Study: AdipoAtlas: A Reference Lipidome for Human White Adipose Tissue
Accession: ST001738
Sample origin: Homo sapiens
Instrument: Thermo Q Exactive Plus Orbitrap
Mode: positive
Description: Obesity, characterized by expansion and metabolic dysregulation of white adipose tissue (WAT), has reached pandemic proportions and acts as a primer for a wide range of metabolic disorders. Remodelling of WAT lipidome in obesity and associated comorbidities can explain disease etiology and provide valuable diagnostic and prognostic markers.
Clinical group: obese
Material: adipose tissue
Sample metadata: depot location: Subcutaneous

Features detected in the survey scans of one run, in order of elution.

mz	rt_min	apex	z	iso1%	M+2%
257.099	1.01	8.8e5	-	-	-
191.091	1.01	8.0e5	-	-	-
467.301	1.01	7.6e5	-	-	-
328.197	1.01	7.3e5	-	-	-
444.244	1.01	6.9e5	-	-	-
224.121	1.01	6.8e5	-	-	-
171.063	1.01	6.0e5	-	-	-
159.124	1.01	5.5e5	-	-	-
356.223	1.01	5.1e5	-	-	-
430.265	1.01	3.4e6	-	-	-
245.100	1.01	2.6e6	-	-	-
340.197	1.01	2.0e6	-	-	-
135.003	1.01	1.5e6	-	-	-
187.058	1.01	1.0e6	-	-	-
303.105	1.01	9.1e5	-	-	-
509.814	1.01	8.4e5	-	-	-
226.128	1.01	7.0e5	-	-	-
179.965	1.02	4.0e6	-	-	-
358.201	1.02	2.1e6	-	-	-
214.948	1.02	1.8e6	-	-	-
460.275	1.02	1.5e6	-	-	-
370.735	1.02	1.2e6	-	-	-
215.089	1.02	1.1e6	-	-	-
296.214	1.02	1.1e6	-	-	-
254.090	1.02	9.5e5	-	-	-
284.170	1.02	9.0e5	-	-	-
340.259	1.02	8.9e5	-	-	-
244.227	1.02	5.3e5	-	-	-
243.183	1.03	4.0e6	-	-	-
372.223	1.03	3.4e6	-	-	-
104.107	1.03	2.5e6	-	-	-
416.249	1.03	2.2e6	-	-	-
265.204	1.03	1.9e6	2	36	-
150.104	1.03	1.8e6	-	-	-
268.106	1.03	1.7e6	-	-	-
162.112	1.03	1.7e6	-	-	-
170.190	1.03	1.0e6	-	-	-
342.176	1.03	8.0e5	-	-	-
548.328	1.03	6.6e5	-	-	-
122.097	1.03	6.6e5	-	-	-
278.186	1.03	6.2e5	-	-	-
149.129	1.04	3.5e6	-	-	-
348.210	1.04	2.9e6	-	-	-
375.261	1.04	2.6e6	-	-	-
130.159	1.04	1.4e6	-	-	-
212.118	1.04	7.6e5	-	-	-
247.180	1.04	7.3e5	-	-	-
171.169	1.04	6.5e5	-	-	-
270.191	1.04	5.3e5	-	-	-
137.046	1.05	4.3e6	-	-	-
116.144	1.05	1.1e6	-	-	-
342.212	1.05	9.9e5	-	-	-
453.343	1.05	8.4e5	-	-	-
386.202	1.05	5.8e5	-	-	-
380.169	1.06	2.2e6	1	28	-
129.102	1.06	1.1e6	-	-	-
279.144	1.06	8.3e5	-	-	-
196.126	1.07	3.5e6	-	-	-
220.935	1.07	5.6e5	-	-	-
247.127	1.07	5.5e5	-	-	-
168.123	1.08	3.5e6	-	-	-
179.091	1.08	3.3e6	-	-	-
212.149	1.08	2.2e6	-	-	-
181.963	1.08	1.8e6	-	-	-
196.118	1.08	1.8e6	-	-	-
216.946	1.08	8.3e5	-	-	-
359.191	1.08	6.6e5	-	-	-
130.086	1.08	6.1e5	-	-	-
214.084	1.08	5.5e5	-	-	-
240.144	1.08	2.4e6	-	-	-
183.102	1.08	1.5e6	-	-	-
209.138	1.08	1.4e6	-	-	-
266.165	1.08	8.4e5	-	-	-
237.133	1.08	6.6e5	-	-	-
197.078	1.08	5.6e5	-	-	-
296.170	1.09	5.1e6	1	15	-
246.124	1.09	3.3e6	-	-	-
430.244	1.09	3.0e6	1	23	-
225.110	1.09	2.2e6	-	-	-
117.055	1.09	1.9e6	-	-	-
152.071	1.09	1.8e6	-	-	-
215.125	1.09	1.5e6	-	-	-
172.097	1.09	1.3e6	-	-	-
232.108	1.09	1.1e6	-	-	-
240.111	1.09	1.1e6	-	-	-
157.084	1.09	9.1e5	-	-	-
298.186	1.09	7.6e5	-	-	-
349.214	1.09	6.6e5	-	-	-
158.081	1.09	5.5e5	-	-	-
358.187	1.10	3.3e6	-	-	-
227.175	1.10	2.8e6	1	14	-
317.157	1.10	1.3e6	-	-	-
357.215	1.10	1.1e6	2	53	-
211.094	1.10	9.5e5	-	-	-
116.071	1.10	7.1e5	-	-	-
254.160	1.10	6.3e5	-	-	-
193.107	1.10	6.2e5	-	-	-
216.113	1.10	5.7e5	-	-	-
107.071	1.10	5.5e5	-	-	-
275.212	1.11	2.7e6	1	20	-
195.088	1.11	1.1e6	-	-	-
223.094	1.11	8.8e5	-	-	-
325.171	1.11	8.2e5	-	-	-
224.128	1.11	5.9e5	-	-	-
172.072	1.12	4.9e6	-	-	-
133.134	1.12	2.4e6	-	-	-
217.121	1.12	2.0e6	1	19	-
193.144	1.12	1.4e6	-	-	-
282.155	1.12	1.3e6	-	-	-
207.123	1.12	1.2e6	-	-	-
224.149	1.12	6.7e5	-	-	-
255.120	1.12	6.5e5	-	-	-
228.232	1.12	5.2e5	-	-	-
356.228	1.13	2.6e6	-	-	-
295.175	1.13	2.1e6	-	-	-
288.149	1.13	1.9e6	1	18	-
302.979	1.13	1.7e6	-	-	-
268.175	1.13	1.7e6	-	-	-
269.995	1.13	1.1e6	-	-	-
173.049	1.13	7.5e5	-	-	-
132.048	1.13	7.2e5	-	-	-
214.084	1.13	6.9e5	-	-	-
304.978	1.13	6.3e5	-	-	-
267.120	1.14	6.9e5	-	-	-
227.128	1.14	6.0e5	-	-	-
194.085	1.14	5.2e5	-	-	-
251.149	1.14	1.9e6	-	-	-
204.113	1.14	1.7e6	-	-	-
283.151	1.14	1.0e6	-	-	-
157.086	1.14	8.4e5	-	-	-
246.170	1.14	7.2e5	-	-	-
251.125	1.14	7.1e5	-	-	-
295.151	1.14	6.4e5	-	-	-
253.105	1.14	6.0e5	-	-	-
114.092	1.15	5.5e6	1	6	-
183.102	1.15	3.0e6	-	-	-
267.156	1.15	1.9e6	1	16	-
211.133	1.15	1.5e6	-	-	-
221.074	1.15	1.3e6	-	-	-
169.086	1.15	1.1e6	-	-	-
153.091	1.15	9.4e5	-	-	-
214.095	1.15	7.2e5	-	-	-
218.211	1.15	7.1e5	-	-	-
269.136	1.15	6.3e5	-	-	-
123.117	1.15	5.7e5	-	-	-
209.115	1.15	5.7e5	-	-	-
267.996	1.16	2.7e6	-	-	-
102.092	1.16	2.6e6	-	-	-
123.081	1.16	1.4e6	-	-	-
209.074	1.16	1.0e6	-	-	-
111.081	1.16	9.7e5	-	-	-
244.154	1.16	5.4e5	-	-	-
184.133	1.16	5.3e5	-	-	-
205.083	1.17	1.1e6	-	-	-
211.144	1.17	7.3e5	-	-	-
165.091	1.17	6.6e5	-	-	-
125.096	1.17	6.0e5	-	-	-
107.086	1.17	5.4e5	-	-	-
109.065	1.17	5.3e5	-	-	-
171.102	1.18	1.3e6	-	-	-
155.107	1.18	1.2e6	-	-	-
109.102	1.18	1.2e6	-	-	-
229.141	1.18	1.1e6	-	-	-
197.117	1.18	9.6e5	-	-	-
139.075	1.18	8.2e5	-	-	-
181.122	1.18	6.6e5	-	-	-
193.122	1.18	5.3e5	-	-	-
173.107	1.19	4.4e6	1	13	-
251.185	1.19	2.6e6	1	15	-
149.071	1.19	2.2e6	-	-	-
209.154	1.19	1.3e6	1	17	-
233.078	1.19	7.7e5	-	-	-
137.096	1.19	7.2e5	-	-	-
115.076	1.19	5.8e5	-	-	-
391.010	1.20	5.5e6	1	16	47
227.164	1.20	2.7e6	1	14	-
141.091	1.20	9.8e5	-	-	-
229.144	1.20	6.9e5	-	-	-
121.101	1.20	6.2e5	-	-	-
207.138	1.20	6.1e5	-	-	-
118.065	1.20	2.3e6	-	-	-
167.107	1.20	1.6e6	-	-	-
169.122	1.20	7.8e5	-	-	-
151.112	1.20	7.5e5	-	-	-
141.000	1.21	3.1e6	-	-	-
185.117	1.21	1.2e6	-	-	-
214.084	1.21	7.7e5	-	-	-
127.112	1.21	5.6e5	-	-	-
199.133	1.21	5.3e5	-	-	-
216.085	1.22	5.5e6	-	-	-
255.211	1.22	2.4e6	1	17	-
225.148	1.22	9.7e5	-	-	-
214.095	1.22	7.0e5	-	-	-
309.227	1.22	5.8e5	-	-	-
390.003	1.22	5.4e5	-	-	-
237.149	1.22	5.1e5	-	-	-
114.072	1.23	7.3e5	-	-	-
251.164	1.23	5.4e5	-	-	-
149.060	1.24	1.2e6	-	-	-
211.097	1.24	7.1e5	-	-	-
